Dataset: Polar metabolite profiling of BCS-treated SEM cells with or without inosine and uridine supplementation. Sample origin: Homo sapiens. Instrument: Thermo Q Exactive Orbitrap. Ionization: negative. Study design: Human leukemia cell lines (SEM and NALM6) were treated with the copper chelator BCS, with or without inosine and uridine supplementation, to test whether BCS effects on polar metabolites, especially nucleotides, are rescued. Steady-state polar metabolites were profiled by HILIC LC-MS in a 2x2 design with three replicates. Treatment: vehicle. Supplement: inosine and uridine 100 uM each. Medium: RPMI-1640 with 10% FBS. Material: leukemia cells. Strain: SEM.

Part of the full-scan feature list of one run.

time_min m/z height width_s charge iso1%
7.31 457.190 1.1e5 13 - -
7.31 112.014 1.1e5 14 - -
7.31 282.055 9.4e4 10 - -
7.31 395.008 9.3e4 13 - -
7.31 137.026 6.0e4 5 - -
7.33 322.047 3.1e5 21 - -
7.33 331.028 2.4e5 14 - -
7.33 305.032 2.4e5 22 - -
7.33 238.979 1.1e5 27 - -
7.33 264.072 9.8e4 8 - -
7.33 315.017 9.7e4 13 - -
7.33 202.037 8.9e4 10 - -
7.33 497.024 7.3e4 10 - -
7.35 153.032 1.7e5 45 - -
7.35 324.047 1.3e5 16 - -
7.35 465.068 1.1e5 9 - -
7.35 287.041 8.6e4 19 - -
7.37 317.032 1.4e6 21 1 19
7.37 397.043 1.6e5 20 - -
7.37 367.015 1.6e5 12 - -
7.37 439.090 1.4e5 16 - -
7.37 307.033 1.3e5 9 - -
7.38 288.041 3.9e5 17 - -
7.38 421.043 2.1e5 26 - -
7.38 220.984 1.3e5 6 - -
7.38 192.989 1.3e5 8 - -
7.38 413.020 1.1e5 21 - -
7.40 289.037 1.4e6 20 1 10
7.40 145.062 1.1e6 7 - -
7.40 439.148 4.7e5 10 - -
7.40 333.027 3.9e5 22 - -
7.40 391.069 2.4e5 30 - -
7.40 367.033 1.9e5 17 - -
7.40 291.072 1.4e5 22 - -
7.42 318.096 3.9e5 24 - -
7.42 144.967 3.5e5 14 - -
7.42 371.047 3.1e5 23 - -
7.42 375.998 2.6e5 22 - -
7.42 331.555 1.2e5 8 - -
7.44 171.008 6.3e5 18 - -
